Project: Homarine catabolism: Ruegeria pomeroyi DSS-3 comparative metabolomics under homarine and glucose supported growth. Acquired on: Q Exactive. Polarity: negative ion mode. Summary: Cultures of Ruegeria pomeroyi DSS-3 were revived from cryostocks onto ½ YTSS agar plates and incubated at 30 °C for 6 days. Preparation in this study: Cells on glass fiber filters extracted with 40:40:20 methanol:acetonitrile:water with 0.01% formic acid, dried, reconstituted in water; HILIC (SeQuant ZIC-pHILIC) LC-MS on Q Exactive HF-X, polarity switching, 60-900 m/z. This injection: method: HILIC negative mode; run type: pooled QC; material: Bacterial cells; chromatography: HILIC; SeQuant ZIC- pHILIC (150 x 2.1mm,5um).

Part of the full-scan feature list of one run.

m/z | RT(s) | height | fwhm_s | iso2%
119.0239 | 614 | 4.0e4 | 11 | -
138.0297 | 614 | 4.0e4 | 29 | -
135.0665 | 614 | 3.8e4 | 6 | -
143.0703 | 614 | 3.7e4 | 8 | -
61.0258 | 614 | 3.6e4 | 9 | -
191.0566 | 614 | 3.4e4 | 12 | -
85.0282 | 615 | 9.9e4 | 18 | -
191.0931 | 615 | 4.0e4 | 33 | -
129.0182 | 616 | 2.7e5 | 13 | -
169.0973 | 617 | 3.5e4 | 7 | -
61.0358 | 618 | 8.1e4 | 22 | -
120.0191 | 618 | 4.0e4 | 24 | -
139.0502 | 618 | 3.8e4 | 12 | -
136.0504 | 619 | 1.6e5 | 8 | -
89.0132 | 619 | 5.1e4 | 14 | -
150.0299 | 619 | 4.5e4 | 32 | -
204.0885 | 619 | 4.0e4 | 14 | -
235.1211 | 621 | 7.6e4 | 58 | -
162.9591 | 621 | 7.3e4 | 53 | -
188.9386 | 621 | 5.5e4 | 39 | -
91.0208 | 622 | 1.1e5 | 27 | -
214.0799 | 623 | 9.5e4 | 74 | -
96.9762 | 624 | 2.7e5 | 21 | -
115.0055 | 624 | 3.6e4 | 21 | -
180.9573 | 626 | 1.3e5 | 57 | -
194.9392 | 626 | 1.0e5 | 60 | -
138.9695 | 626 | 4.5e4 | 23 | -
134.9720 | 628 | 3.4e4 | 12 | -
80.0105 | 629 | 6.9e4 | 87 | -
61.0141 | 629 | 4.6e4 | 50 | -
61.0054 | 629 | 3.6e4 | 13 | -
143.0703 | 629 | 3.5e4 | 8 | -
71.0125 | 631 | 1.0e5 | 19 | -
61.0168 | 631 | 9.5e4 | 9 | -
228.9314 | 632 | 6.3e4 | 28 | -
183.0666 | 632 | 4.1e4 | 21 | -
185.0821 | 632 | 3.7e4 | 16 | -
95.9749 | 633 | 1.3e5 | 48 | -
207.0504 | 633 | 7.5e4 | 12 | -
115.0752 | 634 | 1.2e5 | 60 | -
132.9832 | 634 | 8.2e4 | 61 | -
167.0567 | 634 | 4.2e4 | 67 | -
119.0603 | 634 | 3.5e4 | 19 | -
118.0497 | 635 | 2.0e5 | 10 | -
227.1631 | 635 | 4.5e4 | 27 | -
61.0086 | 635 | 4.0e4 | 10 | -
136.0505 | 636 | 2.0e5 | 13 | -
164.0456 | 636 | 5.2e4 | 16 | -
139.0502 | 636 | 3.7e4 | 15 | -
281.2487 | 636 | 3.6e4 | 12 | -
156.0557 | 636 | 3.5e4 | 7 | -
138.0298 | 636 | 3.3e4 | 17 | -
166.9565 | 637 | 5.8e4 | 26 | -
189.0874 | 638 | 7.6e4 | 13 | -
122.9664 | 638 | 7.3e4 | 58 | -
127.0251 | 639 | 4.8e4 | 11 | -
144.9744 | 640 | 4.4e4 | 17 | -
143.0703 | 640 | 3.4e4 | 14 | -
122.0348 | 641 | 1.4e5 | 12 | -
72.9918 | 641 | 1.4e5 | 5 | -
214.0812 | 641 | 1.1e5 | 17 | -
96.9589 | 641 | 8.7e4 | 10 | -
113.0344 | 641 | 6.4e4 | 16 | -
117.9275 | 641 | 4.9e4 | 21 | -
110.0235 | 641 | 4.7e4 | 7 | -
100.0027 | 641 | 4.5e4 | 16 | -
140.0455 | 641 | 4.5e4 | 23 | -
120.0191 | 641 | 4.4e4 | 8 | -
126.0297 | 641 | 4.4e4 | 6 | -
164.0820 | 641 | 3.3e4 | 44 | -
150.0300 | 641 | 3.3e4 | 11 | -
301.9978 | 642 | 4.4e4 | 9 | -
221.1543 | 642 | 4.2e4 | 50 | -
165.0399 | 643 | 3.3e4 | 56 | -
225.0889 | 644 | 4.4e4 | 8 | -
200.0935 | 644 | 4.4e4 | 10 | -
108.0384 | 644 | 4.0e4 | 10 | -
128.0090 | 645 | 4.5e4 | 72 | -
125.8988 | 646 | 5.5e4 | 61 | -
61.0042 | 646 | 4.2e4 | 17 | -
252.9302 | 649 | 5.1e4 | 26 | -
193.0135 | 649 | 4.5e4 | 12 | -
234.9210 | 649 | 4.2e4 | 54 | -
227.2013 | 649 | 4.1e4 | 85 | -
61.0033 | 649 | 3.8e4 | 8 | -
234.9321 | 650 | 4.7e4 | 23 | -
238.9483 | 651 | 5.8e4 | 31 | -
212.9373 | 651 | 5.6e4 | 37 | -
239.1399 | 651 | 4.9e4 | 52 | -
103.9977 | 651 | 3.3e4 | 16 | -
113.0231 | 653 | 6.3e4 | 12 | -
146.0237 | 654 | 3.4e4 | 21 | -
122.0346 | 655 | 8.5e4 | 5 | -
215.0323 | 655 | 1.0e5 | 37 | -
69.0081 | 655 | 4.3e4 | 22 | -
117.0909 | 657 | 4.1e4 | 79 | -
237.0614 | 658 | 7.7e4 | 17 | -
143.0339 | 658 | 5.8e4 | 26 | -
246.9297 | 658 | 7.8e4 | 51 | -
198.9553 | 658 | 4.2e4 | 20 | -
107.0371 | 659 | 4.0e4 | 10 | -
116.9584 | 659 | 3.4e4 | 20 | -
134.0712 | 660 | 6.1e4 | 23 | -
129.0545 | 660 | 5.3e4 | 36 | -
172.9759 | 660 | 5.1e4 | 53 | -
162.0775 | 660 | 5.0e4 | 13 | -
129.0294 | 660 | 3.5e4 | 23 | -
82.0285 | 661 | 3.0e5 | 47 | -
140.9645 | 661 | 1.5e5 | 61 | -
194.9052 | 661 | 1.4e5 | 50 | -
123.0188 | 661 | 4.9e4 | 22 | -
67.0288 | 661 | 4.5e4 | 13 | -
191.0931 | 661 | 4.2e4 | 17 | -
195.0504 | 662 | 8.2e4 | 15 | -
191.0553 | 664 | 2.4e5 | 12 | -
171.0667 | 664 | 2.0e5 | 12 | -
133.0508 | 664 | 1.8e5 | 9 | -
138.0661 | 664 | 1.0e5 | 24 | -
113.0231 | 664 | 9.5e4 | 31 | -
198.0778 | 664 | 9.3e4 | 5 | -
90.0085 | 664 | 9.1e4 | 5 | -
146.0713 | 664 | 9.0e4 | 5 | -
160.0507 | 664 | 7.3e4 | 5 | -
93.0081 | 664 | 6.5e4 | 15 | -
146.0349 | 664 | 6.0e4 | 5 | -
96.0554 | 664 | 5.7e4 | 17 | -
148.9609 | 664 | 5.4e4 | 30 | -
201.0773 | 664 | 5.4e4 | 10 | -
225.0889 | 664 | 5.3e4 | 12 | -
164.0456 | 664 | 5.2e4 | 9 | -
94.0285 | 664 | 4.9e4 | 5 | -
200.0936 | 664 | 4.8e4 | 21 | -
156.0557 | 664 | 4.4e4 | 19 | -
82.0479 | 664 | 4.4e4 | 13 | -
165.0772 | 664 | 4.0e4 | 22 | -
205.0724 | 664 | 3.7e4 | 8 | -
100.0027 | 664 | 3.5e4 | 13 | -
178.0614 | 664 | 3.3e4 | 16 | -
136.0505 | 665 | 2.6e5 | 11 | -
120.0555 | 665 | 2.6e5 | 12 | -
105.0445 | 665 | 2.5e5 | 10 | -
148.0506 | 665 | 2.4e5 | 11 | -
121.0508 | 665 | 2.3e5 | 12 | -
118.0398 | 665 | 2.3e5 | 5 | -
130.0399 | 665 | 2.2e5 | 5 | -
159.0666 | 665 | 2.1e5 | 4 | -
163.0616 | 665 | 2.1e5 | 14 | -
134.0348 | 665 | 2.0e5 | 16 | -
131.0353 | 665 | 2.0e5 | 12 | -
157.0510 | 665 | 2.0e5 | 6 | -
122.0347 | 665 | 1.9e5 | 9 | -
150.0662 | 665 | 1.9e5 | 24 | -
186.0777 | 665 | 1.6e5 | 6 | -
107.0238 | 665 | 1.5e5 | 14 | -
175.0615 | 665 | 1.4e5 | 9 | -
147.0665 | 665 | 1.4e5 | 7 | -
189.0773 | 665 | 1.4e5 | 5 | -
97.0394 | 665 | 1.3e5 | 7 | -
162.0663 | 665 | 1.1e5 | 26 | -
177.0773 | 665 | 9.4e4 | 21 | -
173.0823 | 665 | 9.3e4 | 5 | -
172.0620 | 665 | 8.8e4 | 11 | -
144.0556 | 665 | 8.4e4 | 12 | -
179.0554 | 665 | 7.8e4 | 35 | -
190.0727 | 665 | 7.8e4 | 8 | -
108.0554 | 665 | 7.1e4 | 9 | -
202.0728 | 665 | 6.8e4 | 10 | -
135.0553 | 665 | 6.6e4 | 9 | -
161.0823 | 665 | 5.9e4 | 26 | -
135.0665 | 665 | 5.7e4 | 14 | -
119.0239 | 665 | 5.6e4 | 6 | -
119.0603 | 665 | 5.6e4 | 12 | -
184.0620 | 665 | 5.5e4 | 14 | -
216.0884 | 665 | 5.5e4 | 7 | -
166.0612 | 665 | 4.2e4 | 15 | -
228.0884 | 665 | 3.4e4 | 15 | -
174.0665 | 665 | 3.4e4 | 8 | -
288.1201 | 666 | 1.6e5 | 13 | -
61.0166 | 666 | 7.3e4 | 13 | -
100.9843 | 667 | 1.4e5 | 145 | -
89.0231 | 667 | 1.1e5 | 43 | -
186.0401 | 667 | 6.8e4 | 13 | -
71.0125 | 668 | 1.2e5 | 38 | -
88.0391 | 669 | 8.0e4 | 15 | -
217.0292 | 669 | 4.7e4 | 25 | -
227.1591 | 669 | 4.4e4 | 16 | -
134.9808 | 669 | 3.8e4 | 25 | -
91.0579 | 671 | 2.4e5 | 12 | -
210.0780 | 671 | 5.4e4 | 8 | -
165.0400 | 671 | 4.6e4 | 14 | -
203.0929 | 671 | 3.8e4 | 8 | -
151.0616 | 671 | 3.7e4 | 9 | -
98.0598 | 672 | 1.7e5 | 12 | -
173.0449 | 672 | 1.4e5 | 14 | -
228.0886 | 672 | 3.7e4 | 8 | -
105.9347 | 672 | 3.6e4 | 9 | -
89.0132 | 674 | 4.0e4 | 21 | -
205.0724 | 674 | 3.7e4 | 7 | -
110.0235 | 674 | 3.4e4 | 26 | -
61.0269 | 675 | 5.3e4 | 51 | -
242.0512 | 676 | 6.0e4 | 35 | -
291.0059 | 676 | 4.2e4 | 19 | -
313.1128 | 678 | 2.5e5 | 10 | -
65.0132 | 678 | 2.8e5 | 5 | -
66.0085 | 678 | 1.5e5 | 5 | -
101.0231 | 678 | 1.3e5 | 43 | -
107.0370 | 678 | 5.0e4 | 6 | -
138.0297 | 678 | 4.0e4 | 16 | -
325.1251 | 679 | 2.5e5 | 11 | -
207.0357 | 679 | 8.3e4 | 15 | -
139.0501 | 679 | 4.1e4 | 12 | -
417.1916 | 679 | 3.3e4 | 10 | -
146.0578 | 680 | 6.8e4 | 13 | -
313.1006 | 680 | 6.7e4 | 10 | -
167.0428 | 681 | 3.5e5 | 16 | -
168.0143 | 681 | 1.1e5 | 14 | -
335.0946 | 681 | 5.8e4 | 10 | -
101.0707 | 681 | 5.4e4 | 9 | -
229.0439 | 681 | 3.9e4 | 11 | -
171.1017 | 681 | 3.4e4 | 22 | -
96.9836 | 682 | 1.2e5 | 103 | -
397.0041 | 682 | 1.0e5 | 12 | -
201.0187 | 682 | 5.5e4 | 15 | -
128.0090 | 682 | 3.9e4 | 14 | -
146.0237 | 682 | 3.7e4 | 17 | -
346.0556 | 683 | 1.6e5 | 15 | -
185.0410 | 683 | 9.8e4 | 15 | -
540.0537 | 683 | 7.9e4 | 13 | -
519.0921 | 683 | 5.2e4 | 6 | -
341.0084 | 683 | 3.9e4 | 14 | -
131.0450 | 684 | 4.9e4 | 12 | -
87.0187 | 684 | 4.5e4 | 28 | -
225.0338 | 685 | 9.1e4 | 17 | -
373.0227 | 685 | 6.5e4 | 14 | -
350.0437 | 685 | 4.2e4 | 15 | -
61.0030 | 686 | 5.3e4 | 5 | -
221.1542 | 686 | 4.6e4 | 33 | -
116.0242 | 686 | 3.8e4 | 12 | -
341.1089 | 686 | 3.5e4 | 5 | -
310.9019 | 687 | 1.6e5 | 12 | -
61.0166 | 687 | 6.7e4 | 20 | -
164.0456 | 687 | 3.7e4 | 11 | -
98.9478 | 688 | 2.8e5 | 176 | -
93.0333 | 688 | 1.2e5 | 83 | -
112.9980 | 688 | 1.1e5 | 50 | -
174.9612 | 688 | 8.6e4 | 8 | -
286.9119 | 688 | 6.9e4 | 12 | -
234.9210 | 688 | 5.6e4 | 17 | -
313.9309 | 688 | 5.6e4 | 12 | -
171.1381 | 688 | 5.5e4 | 38 | -
110.0427 | 688 | 5.1e4 | 6 | -
72.9918 | 688 | 4.4e4 | 8 | -
82.9597 | 688 | 4.4e4 | 18 | -
292.8913 | 689 | 1.1e5 | 12 | -
233.9238 | 689 | 6.5e4 | 12 | -
115.0024 | 689 | 4.8e4 | 22 | -
174.9539 | 690 | 2.6e5 | 16 | -
155.9460 | 690 | 1.3e5 | 15 | -
140.9644 | 690 | 1.1e5 | 12 | -
180.9572 | 690 | 9.4e4 | 10 | -
134.9594 | 690 | 8.6e4 | 17 | -
78.9656 | 690 | 6.8e4 | 66 | -
92.0492 | 690 | 5.6e4 | 56 | -
166.9565 | 690 | 3.8e4 | 10 | -
214.0805 | 691 | 1.0e5 | 31 | -
235.9532 | 691 | 8.9e4 | 22 | -
132.9831 | 691 | 8.1e4 | 13 | -
246.9296 | 692 | 4.5e4 | 6 | -
311.9018 | 692 | 3.5e4 | 10 | -
66.0085 | 693 | 2.4e5 | 6 | -
166.0534 | 693 | 2.0e5 | 126 | -
95.0238 | 693 | 1.7e5 | 9 | -
147.0665 | 693 | 1.4e5 | 8 | -
121.0395 | 693 | 1.3e5 | 13 | -
108.0190 | 693 | 1.1e5 | 17 | -
156.9429 | 693 | 9.0e4 | 18 | -
149.0458 | 693 | 8.8e4 | 18 | -
69.0081 | 693 | 8.5e4 | 5 | -
134.0712 | 693 | 7.3e4 | 14 | -
215.0673 | 693 | 6.6e4 | 13 | -
202.0728 | 693 | 6.3e4 | 14 | -
152.0455 | 693 | 6.3e4 | 18 | -
191.0931 | 693 | 6.1e4 | 8 | -
123.0187 | 693 | 5.4e4 | 7 | -
148.9608 | 693 | 4.8e4 | 10 | -
216.0884 | 693 | 4.6e4 | 9 | -
161.0824 | 693 | 4.6e4 | 13 | -
160.0618 | 693 | 4.0e4 | 5 | -
112.0391 | 693 | 3.7e4 | 10 | -
184.0619 | 693 | 3.6e4 | 10 | -
133.0508 | 694 | 1.4e5 | 13 | -
138.0661 | 694 | 1.2e5 | 16 | -
97.0394 | 694 | 9.0e4 | 12 | -
96.0554 | 694 | 5.8e4 | 8 | -
172.9758 | 694 | 5.1e4 | 6 | -
160.0507 | 694 | 4.5e4 | 21 | -
119.0238 | 694 | 4.1e4 | 8 | -
190.0726 | 694 | 6.2e4 | 10 | -
201.0773 | 694 | 5.9e4 | 8 | -
133.0396 | 694 | 5.4e4 | 4 | -
165.0774 | 694 | 4.8e4 | 9 | -
68.9944 | 694 | 4.0e4 | 6 | -
212.9372 | 694 | 3.6e4 | 12 | -
208.0197 | 695 | 7.6e4 | 6 | -
78.9577 | 695 | 4.4e4 | 10 | -
226.0180 | 696 | 1.0e5 | 8 | -
91.0208 | 697 | 1.5e5 | 220 | -
96.9588 | 697 | 6.3e4 | 14 | -
283.6370 | 697 | 3.6e4 | 88 | -
114.0184 | 698 | 1.0e5 | 21 | -
75.9933 | 698 | 8.1e4 | 59 | -
353.0594 | 698 | 6.5e4 | 24 | -
337.0505 | 699 | 2.3e5 | 22 | -
397.9882 | 700 | 1.7e5 | 18 | -
231.0983 | 700 | 1.2e5 | 8 | -
337.0631 | 701 | 2.8e5 | 19 | -
157.0148 | 701 | 2.6e5 | 247 | -
110.9840 | 701 | 5.9e4 | 19 | -
61.9980 | 702 | 1.5e5 | 11 | -
99.0187 | 702 | 1.1e5 | 48 | -
131.0352 | 703 | 2.0e5 | 4 | -
157.0509 | 703 | 2.0e5 | 7 | -
122.0348 | 703 | 1.9e5 | 21 | -
186.0777 | 703 | 1.4e5 | 7 | -
61.0141 | 703 | 7.4e4 | 26 | -
172.0619 | 703 | 7.0e4 | 17 | -
157.1224 | 704 | 1.1e5 | 244 | -
101.0595 | 705 | 1.6e5 | 84 | -
331.0553 | 705 | 1.4e5 | 14 | -
61.0165 | 705 | 1.4e5 | 7 | -
111.0551 | 705 | 1.2e5 | 17 | -
125.0345 | 705 | 9.7e4 | 34 | -
199.1697 | 705 | 7.3e4 | 12 | -
77.9683 | 706 | 1.1e5 | 37 | -
487.3452 | 706 | 8.5e4 | 5 | -
72.0078 | 706 | 7.6e4 | 32 | -
143.1067 | 708 | 1.6e5 | 21 | -
181.0134 | 708 | 1.3e5 | 14 | -
123.6705 | 708 | 5.6e4 | 8 | -
202.0027 | 708 | 2.3e5 | 13 | -
331.0457 | 708 | 1.9e5 | 12 | -
462.1218 | 708 | 1.4e5 | 14 | -
478.0988 | 708 | 1.0e5 | 11 | -
487.3631 | 708 | 1.0e5 | 14 | -
129.0910 | 708 | 9.6e4 | 17 | -
136.0505 | 709 | 1.8e5 | 27 | -
123.9009 | 709 | 1.6e5 | 39 | -
214.0801 | 709 | 1.5e5 | 49 | -
100.0391 | 709 | 1.3e5 | 14 | -
227.1469 | 709 | 1.1e5 | 11 | -
63.9994 | 709 | 9.4e4 | 21 | -
129.0182 | 710 | 1.8e5 | 9 | -
317.0657 | 710 | 1.7e5 | 8 | -
184.0010 | 710 | 1.2e5 | 14 | -
399.1548 | 710 | 1.1e5 | 12 | -
85.0282 | 710 | 1.0e5 | 17 | -
138.0185 | 710 | 9.6e4 | 31 | -
352.1458 | 711 | 3.4e5 | 13 | -
82.0398 | 711 | 1.9e5 | 13 | -
217.0825 | 711 | 1.8e5 | 12 | -
93.0333 | 711 | 1.7e5 | 84 | -
65.9972 | 711 | 1.6e5 | 33 | -
74.0235 | 711 | 1.5e5 | 22 | -
145.5911 | 711 | 9.4e4 | 12 | -
146.5007 | 711 | 8.2e4 | 5 | -
65.0132 | 712 | 3.1e5 | 11 | -
68.0129 | 712 | 2.8e5 | 17 | -
92.0241 | 712 | 2.8e5 | 8 | -
61.1147 | 712 | 2.8e5 | 22 | -
66.0085 | 712 | 2.0e5 | 6 | -
124.0505 | 712 | 1.7e5 | 7 | -
101.0231 | 712 | 1.7e5 | 30 | -
87.0439 | 712 | 1.6e5 | 137 | -
162.0663 | 712 | 1.1e5 | 8 | -
226.0539 | 712 | 1.0e5 | 17 | -
108.0191 | 712 | 1.0e5 | 5 | -
355.1535 | 712 | 6.5e4 | 10 | -
214.0479 | 712 | 6.1e4 | 10 | -
96.0078 | 713 | 6.7e4 | 6 | -
61.0358 | 714 | 1.7e5 | 22 | -
416.1446 | 714 | 9.4e4 | 9 | -
93.0082 | 714 | 5.0e4 | 24 | -
125.8989 | 714 | 4.2e4 | 10 | -
138.0661 | 715 | 1.3e5 | 6 | -
137.0346 | 715 | 9.5e4 | 9 | -
522.1841 | 716 | 6.7e4 | 6 | -
188.0226 | 716 | 6.5e4 | 4 | -
353.0266 | 716 | 5.5e4 | 5 | -
104.0340 | 717 | 9.7e4 | 9 | -
341.1088 | 717 | 4.6e4 | 30 | -
61.0082 | 717 | 4.0e4 | 6 | -
145.0608 | 718 | 3.7e4 | 24 | -
130.0399 | 719 | 1.7e5 | 4 | -
133.0509 | 719 | 1.7e5 | 8 | -
131.0351 | 719 | 1.6e5 | 4 | -
118.0399 | 719 | 1.5e5 | 5 | -
157.0510 | 719 | 1.5e5 | 4 | -
189.0774 | 719 | 1.0e5 | 10 | -
147.0666 | 719 | 9.9e4 | 9 | -
144.0558 | 719 | 9.5e4 | 8 | -
